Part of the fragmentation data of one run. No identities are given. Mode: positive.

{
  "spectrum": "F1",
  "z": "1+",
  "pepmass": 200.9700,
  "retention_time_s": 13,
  "mz_array": [84.9598,116.9883,134.9988,153.0095,162.9939,172.9782,190.9887,191.9895,200.9729],
  "intensity_array": [15.2,5.3,23.4,9.9,24.8,12.1,100.0,10.7,21.7]
}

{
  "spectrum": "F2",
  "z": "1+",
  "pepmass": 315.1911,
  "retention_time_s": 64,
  "mz_array": [71.9380,84.0809,101.0598,244.0477,315.1904],
  "intensity_array": [6.4,17.8,18.1,8.8,100.0]
}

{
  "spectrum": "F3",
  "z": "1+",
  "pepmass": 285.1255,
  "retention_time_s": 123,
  "mz_array": [55.0549,84.0809,101.0595,110.9249,185.0741,285.1248],
  "intensity_array": [5.8,7.3,15.8,5.4,10.4,100.0]
}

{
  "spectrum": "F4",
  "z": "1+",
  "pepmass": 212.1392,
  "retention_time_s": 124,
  "mz_array": [84.0809,88.0763,150.0920,166.0327,166.0860,168.1025,176.0708,194.0812,194.1291,212.1412],
  "intensity_array": [5.4,6.4,30.3,5.1,5.3,8.4,5.2,20.1,72.5,100.0]
}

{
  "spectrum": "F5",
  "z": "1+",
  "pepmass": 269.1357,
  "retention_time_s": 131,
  "mz_array": [84.0811,124.0756,137.1078,152.0704,269.1332],
  "intensity_array": [10.1,10.0,10.9,20.1,100.0]
}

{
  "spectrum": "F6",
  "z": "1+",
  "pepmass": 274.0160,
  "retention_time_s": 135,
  "mz_array": [84.0809,131.0491,158.9268,224.7918,232.9289,245.9386,251.0002,269.0106,274.0154],
  "intensity_array": [8.6,8.4,5.3,4.7,20.3,5.0,100.0,43.1,10.0]
}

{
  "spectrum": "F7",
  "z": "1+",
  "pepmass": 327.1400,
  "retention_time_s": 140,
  "mz_array": [70.0655,81.9511,84.0810,89.0598,150.0904,210.1124,304.8740,309.1334,309.1791,327.1395],
  "intensity_array": [8.1,5.8,15.7,11.5,6.4,13.1,7.1,7.5,8.1,100.0]
}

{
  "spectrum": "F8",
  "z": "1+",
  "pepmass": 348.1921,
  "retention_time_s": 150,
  "mz_array": [84.0809,101.0599,131.0489,188.1468,190.1228,208.0611,243.1801,248.1391,249.1231,348.1922],
  "intensity_array": [6.9,5.3,4.7,5.5,9.2,6.5,4.7,10.1,9.8,100.0]
}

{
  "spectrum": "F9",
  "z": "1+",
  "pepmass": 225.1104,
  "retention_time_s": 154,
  "mz_array": [93.0700,97.0650,101.0596,164.1075,165.0546,179.1076,182.1171,190.0860,205.9258,225.1104],
  "intensity_array": [5.8,17.2,8.3,8.0,10.8,6.3,7.8,6.4,6.1,100.0]
}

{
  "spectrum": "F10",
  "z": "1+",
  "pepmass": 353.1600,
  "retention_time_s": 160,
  "mz_array": [84.0810,86.0968,239.1030,353.1569],
  "intensity_array": [8.1,7.2,14.1,100.0]
}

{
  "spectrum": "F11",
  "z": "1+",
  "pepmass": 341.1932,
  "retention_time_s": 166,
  "mz_array": [70.0656,84.0807,119.9908,129.8715,133.0314,133.9110,176.0710,260.1654,323.1829,341.1934],
  "intensity_array": [5.9,4.5,3.0,2.8,4.2,2.8,3.2,3.6,4.2,100.0]
}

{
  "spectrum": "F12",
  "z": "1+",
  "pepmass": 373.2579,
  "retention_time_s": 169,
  "mz_array": [72.0815,86.0967,101.8669,207.1360,346.0931,373.2569],
  "intensity_array": [4.8,11.6,4.3,5.7,5.2,100.0]
}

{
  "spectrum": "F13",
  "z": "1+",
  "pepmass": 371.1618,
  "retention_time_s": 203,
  "mz_array": [66.0328,83.0858,84.1121,126.0916,241.0997,353.1526,371.1624],
  "intensity_array": [2.5,2.9,2.6,3.6,5.6,3.6,100.0]
}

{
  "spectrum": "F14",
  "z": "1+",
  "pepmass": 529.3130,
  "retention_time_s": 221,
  "mz_array": [92.9494,108.0804,124.0424,138.0463,206.0854,323.2953,335.2328,355.8870,372.9893,529.3145],
  "intensity_array": [5.0,4.6,22.2,4.5,6.7,6.0,6.6,6.0,5.6,100.0]
}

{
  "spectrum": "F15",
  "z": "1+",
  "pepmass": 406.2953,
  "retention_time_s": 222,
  "mz_array": [95.0860,121.1025,133.1021,135.1164,147.1174,215.1435,360.2021,388.2846,389.2928,406.2989],
  "intensity_array": [7.4,7.5,6.7,6.5,7.2,5.7,5.6,10.3,5.5,100.0]
}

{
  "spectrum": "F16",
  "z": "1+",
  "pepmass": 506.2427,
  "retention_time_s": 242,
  "mz_array": [84.0808,93.0696,109.1013,385.0152,401.2007,419.2111,437.2189,465.2164,483.2273,484.2345],
  "intensity_array": [5.0,4.8,5.5,5.2,8.3,6.0,6.0,21.0,100.0,10.0]
}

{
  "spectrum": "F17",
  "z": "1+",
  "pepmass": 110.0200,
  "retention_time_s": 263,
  "mz_array": [67.0546,77.9990,81.0702,87.0042,88.0045,96.0093],
  "intensity_array": [11.4,9.1,4.3,100.0,3.4,9.8]
}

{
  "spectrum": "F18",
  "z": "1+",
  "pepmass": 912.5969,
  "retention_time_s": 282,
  "mz_array": [431.2771,432.2806,502.2984,503.3000,504.3120,505.3184],
  "intensity_array": [79.5,10.5,8.9,4.3,100.0,14.8]
}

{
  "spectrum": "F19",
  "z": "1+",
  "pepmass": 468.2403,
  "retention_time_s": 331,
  "mz_array": [75.0264,80.9482,107.0857,184.0731,287.0836,306.2109,427.2155,433.2374,445.2261,446.2309],
  "intensity_array": [5.3,21.6,6.2,33.4,5.5,4.8,33.3,7.6,100.0,7.7]
}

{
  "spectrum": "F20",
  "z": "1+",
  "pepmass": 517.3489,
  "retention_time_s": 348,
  "mz_array": [60.9155,131.0702,169.1958,195.8932,453.0093,474.4124,517.3446],
  "intensity_array": [3.8,5.1,4.3,4.8,5.3,6.6,100.0]
}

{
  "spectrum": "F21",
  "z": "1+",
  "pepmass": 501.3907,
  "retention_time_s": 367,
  "mz_array": [53.9010,54.0403,59.0502,165.0641,285.9761,296.9924,331.2610,372.2238,501.3881],
  "intensity_array": [4.6,6.0,5.2,5.4,5.9,6.7,55.6,6.5,100.0]
}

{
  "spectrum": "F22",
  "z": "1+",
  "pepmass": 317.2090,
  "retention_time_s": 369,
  "mz_array": [73.9558,100.1007,108.0749,109.1013,142.0532,243.2107,271.2057,272.2076,299.2010,317.2088],
  "intensity_array": [4.9,4.5,5.2,32.1,4.7,7.0,85.7,6.7,10.2,100.0]
}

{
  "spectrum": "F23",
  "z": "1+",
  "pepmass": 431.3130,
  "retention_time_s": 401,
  "mz_array": [53.9682,90.9767,158.9640,188.7803,226.9518,337.7863,387.3290,431.3136],
  "intensity_array": [1.3,18.0,9.7,1.9,7.6,1.6,1.6,100.0]
}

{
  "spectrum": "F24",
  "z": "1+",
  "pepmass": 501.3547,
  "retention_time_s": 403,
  "mz_array": [97.9709,178.9000,370.9798,501.3521],
  "intensity_array": [3.7,3.2,4.0,100.0]
}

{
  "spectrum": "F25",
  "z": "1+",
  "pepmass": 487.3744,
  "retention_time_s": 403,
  "mz_array": [80.9486,277.2996,298.8301,354.3897],
  "intensity_array": [75.9,100.0,77.5,88.4]
}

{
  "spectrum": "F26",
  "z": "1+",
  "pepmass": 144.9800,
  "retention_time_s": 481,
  "mz_array": [62.9295,103.9556,121.9662,144.9824],
  "intensity_array": [17.8,11.0,100.0,5.4]
}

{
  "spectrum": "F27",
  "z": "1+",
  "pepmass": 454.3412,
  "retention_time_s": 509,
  "mz_array": [172.0495,213.0895,305.2816,433.3852,454.3421],
  "intensity_array": [13.2,1.6,9.6,0.9,100.0]
}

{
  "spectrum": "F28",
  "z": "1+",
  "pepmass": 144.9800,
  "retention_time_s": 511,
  "mz_array": [62.9295,103.9556,121.9662,144.9823],
  "intensity_array": [19.3,11.1,100.0,5.3]
}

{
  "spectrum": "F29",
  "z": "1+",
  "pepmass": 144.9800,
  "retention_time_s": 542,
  "mz_array": [62.9295,103.9556,121.9663,144.9823],
  "intensity_array": [18.4,11.3,100.0,5.4]
}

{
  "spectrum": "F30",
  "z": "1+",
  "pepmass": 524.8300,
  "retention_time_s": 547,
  "mz_array": [50.9971,54.0077,59.9720,114.9547,159.9617,184.8893,225.0623,252.8768,320.8637],
  "intensity_array": [4.1,3.8,3.6,4.7,4.4,100.0,7.8,72.4,26.0]
}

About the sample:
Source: Rattus norvegicus
Acquired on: Q Exactive
Preparation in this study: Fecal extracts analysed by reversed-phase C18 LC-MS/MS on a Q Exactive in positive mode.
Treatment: control diet
Material: feces
Study: ONR Primary - Rat - fecal
Keywords: ONR, Stool, metabolomics, sleep, GNPS
